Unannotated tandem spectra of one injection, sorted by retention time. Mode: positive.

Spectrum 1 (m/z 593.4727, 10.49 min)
-----
104.1077:100
124.9959:9
183.0585:9
184.0704:76
310.3047:10
319.2204:15
476.3748:9
541.4963:9
591.3846:9
593.4705:23
-----

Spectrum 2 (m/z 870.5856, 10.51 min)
-----
184.0739:99
233.1738:8
252.1290:13
254.2862:11
669.6257:12
689.6005:13
811.5676:23
813.5748:26
815.5864:22
870.5916:100
-----

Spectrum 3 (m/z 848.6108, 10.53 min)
-----
184.0728:100
250.2523:36
251.2531:6
264.2672:12
488.4780:13
506.4954:49
507.4950:21
789.5849:7
830.5947:15
831.6078:6
-----

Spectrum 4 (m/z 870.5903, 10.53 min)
-----
146.9806:10
184.0741:77
185.0757:6
269.2221:7
426.2522:6
812.5648:7
813.5741:14
815.5959:8
868.6580:7
870.5923:100
-----

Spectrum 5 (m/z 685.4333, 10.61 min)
-----
181.0802:7
184.0718:30
222.0596:6
225.1747:6
293.1462:12
325.2680:7
339.2591:10
517.3777:6
683.5110:8
685.4404:100
-----

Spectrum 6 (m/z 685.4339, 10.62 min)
-----
125.0678:9
161.1298:8
167.1445:8
184.0761:18
185.1613:8
280.2571:8
409.2115:15
646.6148:8
670.4825:8
685.4349:100
-----

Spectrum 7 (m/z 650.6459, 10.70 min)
-----
123.0456:12
264.2679:100
265.2705:19
266.2811:12
284.3023:14
302.2997:16
314.1895:10
351.1997:12
632.6307:30
633.6472:21
-----

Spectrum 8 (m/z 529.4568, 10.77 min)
-----
95.0832:13
118.1037:9
123.1154:9
125.0980:8
164.0822:8
205.1206:9
263.1236:8
473.2834:12
527.4401:19
529.4568:100
-----

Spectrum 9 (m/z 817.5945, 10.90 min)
-----
184.0731:100
185.0741:6
633.5187:7
757.5140:21
758.5248:9
759.5187:5
817.5993:7
-----

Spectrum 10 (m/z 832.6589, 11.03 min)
-----
184.0724:100
185.0765:19
361.2805:5
453.3385:5
747.4882:4
776.5887:7
830.6010:6
830.6919:7
832.6596:28
-----

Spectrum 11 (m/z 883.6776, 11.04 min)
-----
184.0725:10
187.0349:16
453.3327:100
454.3355:28
-----

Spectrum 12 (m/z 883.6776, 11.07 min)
-----
184.0732:59
187.0365:26
453.3324:100
454.3351:25
556.5322:10
817.6088:5
880.7175:8
-----

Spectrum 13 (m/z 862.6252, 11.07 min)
-----
184.0712:31
264.2681:53
265.2681:24
431.3575:8
502.4987:11
520.5062:100
521.5101:25
725.5527:9
844.6100:9
845.6174:16
-----

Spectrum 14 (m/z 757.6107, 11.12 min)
-----
184.0727:100
185.0755:6
320.3346:6
337.2736:15
339.2887:28
363.2865:8
420.3216:5
614.5635:7
615.5541:6
757.6107:34
-----

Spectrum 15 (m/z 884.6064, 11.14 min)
-----
184.0715:36
453.3148:2
556.5345:3
557.5260:2
816.5642:2
816.6097:2
880.7014:4
881.7247:7
882.7324:2
884.6078:100
-----

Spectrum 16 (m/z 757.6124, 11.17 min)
-----
121.1018:6
184.0728:100
185.0753:8
337.2750:9
339.2905:13
363.2860:10
364.2970:5
613.5511:5
615.5687:5
757.6179:38
-----

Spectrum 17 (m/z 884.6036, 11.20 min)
-----
86.0937:1
184.0717:20
555.3724:1
556.5252:1
557.5338:1
587.5413:1
880.7040:1
881.7032:2
882.7332:1
884.6045:100
-----

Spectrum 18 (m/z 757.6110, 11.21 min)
-----
184.0733:100
185.0768:5
313.2735:5
337.2677:6
338.2766:4
339.2857:15
340.2960:6
363.2847:5
614.5604:4
757.6117:45
-----

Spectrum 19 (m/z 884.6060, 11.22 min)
-----
184.0730:16
185.0738:1
282.2788:1
283.0162:1
557.5331:1
559.5475:1
816.5855:1
881.7142:1
882.7411:1
884.6053:100
-----

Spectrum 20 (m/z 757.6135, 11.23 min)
-----
184.0733:100
185.0743:4
337.2682:4
339.2910:8
363.2892:6
757.6135:46
-----

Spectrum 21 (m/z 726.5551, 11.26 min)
-----
337.2718:73
339.2888:70
542.4899:92
543.4954:34
666.4796:100
667.4911:47
722.5553:61
723.5546:73
724.5540:34
726.5569:39
-----

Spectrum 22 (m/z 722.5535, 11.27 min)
-----
184.0726:100
185.0772:5
542.4881:6
666.4826:6
720.5900:4
722.5526:60
-----

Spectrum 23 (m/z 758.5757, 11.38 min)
-----
184.0724:100
185.0773:4
339.2874:5
-----

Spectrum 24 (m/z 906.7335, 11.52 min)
-----
132.0987:6
169.0423:5
184.0726:100
185.0781:16
264.2709:6
283.1245:5
313.2653:5
520.5047:7
902.6088:9
904.7236:10
-----

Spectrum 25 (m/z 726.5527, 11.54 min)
-----
95.0840:19
184.0733:50
185.0805:20
337.2732:100
339.2871:66
542.4881:60
543.4940:38
666.4807:49
667.4846:36
726.5617:23
-----

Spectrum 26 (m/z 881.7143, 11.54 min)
-----
184.0726:100
185.0761:8
556.5272:4
878.6967:9
879.6969:10
881.7109:6
-----

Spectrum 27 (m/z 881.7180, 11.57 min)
-----
184.0731:100
185.0760:7
879.6942:4
881.7198:5
-----

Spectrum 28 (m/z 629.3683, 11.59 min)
-----
99.0432:75
123.0415:100
139.0370:59
155.0655:56
195.1020:64
266.2569:59
282.2774:78
293.1667:50
487.4127:49
592.4167:53
-----

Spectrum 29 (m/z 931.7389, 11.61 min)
-----
115.0723:8
184.0707:30
185.0631:9
325.2021:8
369.1850:7
501.2654:9
507.2457:9
875.6366:8
928.7164:8
931.7398:100
-----

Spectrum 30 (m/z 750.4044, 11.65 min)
-----
184.0728:100
185.0761:8
361.2726:11
389.3085:5
709.3797:60
710.3821:29
711.3795:26
712.3818:9
-----

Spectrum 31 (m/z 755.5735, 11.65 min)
-----
184.0728:100
337.2729:19
339.2865:15
361.2684:28
363.2848:25
389.3050:19
613.5470:19
711.3802:77
712.3806:46
713.3815:18
-----

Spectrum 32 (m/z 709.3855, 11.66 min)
-----
137.0595:9
184.0729:100
185.0767:21
186.0760:13
237.1132:7
261.1406:8
339.1415:7
345.3158:8
429.2449:7
519.2877:7
-----

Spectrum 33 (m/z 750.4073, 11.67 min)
-----
184.0730:100
185.0783:10
361.2724:8
389.3007:6
606.5516:5
709.3802:66
710.3817:29
711.3779:36
712.3765:9
748.6127:5
-----

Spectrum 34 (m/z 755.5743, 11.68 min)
-----
184.0724:100
307.3033:8
337.2714:11
339.2853:10
361.2744:15
363.2905:16
389.3061:20
711.3785:91
712.3809:48
713.3877:17
-----

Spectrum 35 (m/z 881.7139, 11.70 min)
-----
184.0732:100
185.0775:11
819.6116:5
878.6907:6
881.7216:5
-----

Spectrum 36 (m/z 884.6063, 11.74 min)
-----
184.0728:7
185.0785:2
882.7313:1
884.6055:100
-----

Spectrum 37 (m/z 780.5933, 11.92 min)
-----
164.0030:10
184.0729:100
337.2570:7
361.2728:10
387.2884:12
389.3064:28
390.3090:9
393.3055:10
637.5571:8
638.5510:7
-----

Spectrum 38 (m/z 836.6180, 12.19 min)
-----
184.0735:100
185.0761:12
329.1680:5
654.6185:6
776.5958:5
777.5771:5
778.6086:5
834.5597:4
834.6418:6
836.6106:18
-----

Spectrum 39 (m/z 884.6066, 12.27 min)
-----
164.0789:2
184.0735:21
283.0170:2
556.5364:2
713.6862:2
816.6006:2
820.6210:2
881.7065:3
882.4692:2
884.6075:100
-----

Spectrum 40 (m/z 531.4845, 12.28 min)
-----
111.0434:7
123.0412:12
237.1003:7
263.1738:9
299.1800:7
308.2078:8
415.1987:7
514.3833:8
529.4224:7
531.4855:100
-----

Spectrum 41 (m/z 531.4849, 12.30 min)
-----
109.0984:9
223.1262:11
283.2607:9
329.1526:14
359.1833:16
372.3087:8
377.2303:9
440.2617:9
529.4578:11
531.4821:100
-----

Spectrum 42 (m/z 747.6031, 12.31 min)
-----
184.0729:100
184.1070:4
185.0755:10
603.5346:5
605.5457:11
606.5497:6
-----

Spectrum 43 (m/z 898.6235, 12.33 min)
-----
123.0448:11
184.0719:15
206.1302:9
296.1661:8
307.1257:7
347.2538:8
837.5610:9
839.5838:11
840.5989:8
898.6238:100
-----

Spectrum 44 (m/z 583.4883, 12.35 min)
-----
163.0716:7
193.0851:7
207.1014:6
273.1429:6
281.1422:6
295.1250:6
309.1527:6
335.1741:8
354.2386:6
583.4892:100
-----

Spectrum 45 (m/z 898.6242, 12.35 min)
-----
184.0741:10
397.1820:5
411.1896:5
411.2354:5
589.4304:5
841.5897:6
841.6276:5
842.6026:6
894.6877:5
898.6171:100
-----

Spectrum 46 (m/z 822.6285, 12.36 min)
-----
184.0725:100
637.5552:7
761.5479:11
762.5535:6
763.5547:14
764.5678:7
765.5718:14
818.5881:7
820.6166:26
822.6201:12
-----

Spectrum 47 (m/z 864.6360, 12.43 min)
-----
264.2671:100
265.2690:27
284.2928:12
502.4951:14
520.5031:65
521.5127:33
522.5240:57
523.5204:18
540.5308:87
541.5359:32
-----

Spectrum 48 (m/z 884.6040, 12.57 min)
-----
131.0683:4
184.0719:20
260.2624:4
283.0277:5
299.1161:4
369.1915:3
498.2656:3
830.5717:4
882.7484:9
884.6052:100
-----

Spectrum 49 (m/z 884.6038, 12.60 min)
-----
105.1065:5
184.0703:32
255.1141:5
484.2493:6
755.4808:5
759.5125:5
829.5659:5
881.7138:5
882.7236:5
884.6049:100
-----

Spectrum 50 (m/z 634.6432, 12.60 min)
-----
97.0994:14
137.0560:11
268.2982:100
269.2994:17
286.3010:14
333.2384:9
461.3399:9
616.6403:39
617.6414:17
631.4766:15
-----

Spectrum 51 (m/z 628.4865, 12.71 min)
-----
125.0215:6
235.1289:5
265.2604:5
266.2865:12
325.1662:5
355.0687:7
560.4999:100
561.5027:34
562.4908:7
612.6132:5
-----

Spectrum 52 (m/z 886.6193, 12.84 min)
-----
184.0727:33
197.0769:9
343.1763:9
357.1649:8
816.6078:10
820.6276:17
823.5756:9
883.7220:8
884.6034:100
886.6178:90
-----

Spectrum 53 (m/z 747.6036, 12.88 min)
-----
184.0725:100
185.0759:9
293.1327:5
385.2749:5
603.5407:10
604.5355:12
605.5435:31
606.5524:9
607.5596:6
707.4927:11
-----

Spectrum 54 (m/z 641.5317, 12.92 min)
-----
161.0961:4
181.0855:7
195.0969:5
205.0814:4
235.1206:5
255.1187:6
353.2055:4
367.1674:6
639.4899:10
641.5349:100
-----

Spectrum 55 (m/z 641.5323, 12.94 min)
-----
115.0759:2
137.0614:2
181.0880:3
223.0921:3
253.1448:3
255.1570:3
295.1558:4
535.3223:3
639.3546:2
641.5311:100
-----

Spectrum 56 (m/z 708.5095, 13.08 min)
-----
184.0730:35
495.2637:63
496.2664:13
551.3270:97
552.3315:34
607.3878:100
608.3899:40
663.4553:74
664.4485:23
665.4553:14
-----

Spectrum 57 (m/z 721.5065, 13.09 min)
-----
184.0723:100
185.0746:7
542.4865:9
551.3239:17
552.3281:9
607.3901:13
663.4581:16
666.4908:8
681.4715:9
685.4341:44
-----

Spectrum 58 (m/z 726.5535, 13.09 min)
-----
542.4892:8
666.4775:5
685.4343:100
686.4372:44
687.4454:10
-----

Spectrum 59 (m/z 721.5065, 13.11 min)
-----
184.0723:100
185.0748:8
542.4890:11
551.3298:13
578.5225:8
607.3823:13
608.3984:11
663.4554:11
666.4791:13
685.4323:33
-----

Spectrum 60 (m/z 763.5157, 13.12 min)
-----
101.0707:34
146.9796:7
164.0105:6
184.0728:100
625.5111:7
705.4732:10
706.4971:7
-----

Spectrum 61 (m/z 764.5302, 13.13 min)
-----
101.0718:22
164.0081:7
184.0731:100
625.5111:8
705.4852:13
706.4975:5
709.5021:6
762.5926:4
-----

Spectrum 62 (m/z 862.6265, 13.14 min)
-----
184.0720:35
201.1095:16
264.2680:48
265.2729:19
502.4954:23
520.5101:100
521.5153:44
522.5282:20
540.5330:33
725.5612:27
-----

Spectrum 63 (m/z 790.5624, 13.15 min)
-----
124.0868:6
184.0728:100
185.0753:7
605.5496:26
606.5556:11
607.5497:4
731.5042:5
788.6129:6
-----

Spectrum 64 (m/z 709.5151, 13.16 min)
-----
184.0736:23
495.2659:65
496.2683:18
551.3264:100
552.3295:38
607.3940:95
608.3962:47
663.4547:74
664.4585:29
665.4584:10
-----

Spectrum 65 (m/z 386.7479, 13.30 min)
-----
102.0895:5
184.0727:100
185.0755:13
236.2393:6
256.0007:19
279.1364:7
280.1305:5
293.1486:6
356.2324:10
365.2372:6
-----

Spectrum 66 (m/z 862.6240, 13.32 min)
-----
184.0733:34
264.2673:73
265.2720:29
502.4958:20
520.5056:100
521.5109:35
603.5275:21
604.5309:13
605.5505:19
844.6209:18
-----

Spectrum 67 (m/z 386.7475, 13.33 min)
-----
107.0846:6
184.0727:100
220.0661:6
236.2354:9
256.0005:47
272.9977:6
274.0110:12
286.1400:7
356.2258:12
365.2354:9
-----

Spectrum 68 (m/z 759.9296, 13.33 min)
-----
184.0724:100
204.0853:14
274.0915:36
292.1033:21
339.2925:15
366.1395:34
367.1396:12
520.5095:23
521.5173:11
577.5143:13
-----

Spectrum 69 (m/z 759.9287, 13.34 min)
-----
184.0724:100
204.0870:26
274.0908:48
292.1021:19
337.2695:11
339.2861:16
340.2878:10
366.1361:37
520.5077:19
657.2299:12
-----

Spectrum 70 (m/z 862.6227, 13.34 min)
-----
184.0721:33
264.2664:100
265.2689:18
282.2773:17
502.4957:34
520.5057:98
521.5105:32
522.5120:21
540.5413:16
603.5308:15
-----

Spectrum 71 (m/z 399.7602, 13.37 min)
-----
184.0722:95
185.0750:25
237.9955:23
254.0059:14
256.0035:100
264.2664:65
274.0120:50
370.2455:62
370.7617:18
389.2606:24
-----

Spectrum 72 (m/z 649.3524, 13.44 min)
-----
129.1004:30
136.0741:36
166.0826:36
168.0646:29
172.1100:21
217.1367:100
245.1301:28
366.1429:23
646.6331:23
647.3660:26
-----

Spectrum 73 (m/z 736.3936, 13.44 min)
-----
120.0816:21
184.0725:25
591.5661:14
605.5438:15
700.4027:11
732.9119:31
733.1589:100
733.4106:67
733.6525:42
733.9076:23
-----

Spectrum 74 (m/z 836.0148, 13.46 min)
-----
129.1020:27
203.1028:92
558.3159:26
605.5560:42
688.4107:38
799.4800:37
800.4580:26
832.5068:60
832.7632:27
836.0126:100
-----

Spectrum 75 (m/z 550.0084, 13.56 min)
-----
110.0697:24
115.9589:100
120.0766:24
133.9674:58
263.1387:27
470.9995:25
508.9770:57
510.0006:29
527.4908:32
529.6423:27
-----

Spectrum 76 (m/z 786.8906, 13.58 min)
-----
184.0734:15
204.0892:13
366.1384:11
420.0511:12
520.5101:14
603.5345:29
605.5488:100
606.5564:24
641.8402:10
778.3849:14
-----

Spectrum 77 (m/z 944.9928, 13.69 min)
-----
440.2243:43
708.8588:45
709.5288:46
712.6962:45
744.3792:52
746.8821:61
749.2813:46
765.7339:50
792.8225:49
944.9940:100
-----

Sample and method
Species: Homo sapiens
MS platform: maXis
Run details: extract: ethyl acetate and methanol; clinical group: cystic fibrosis; method: Bruker maXis Impact II, C18 reversed-phase LC-MS/MS; material: sputum
Project: Longitudinal CF Sputum Samples
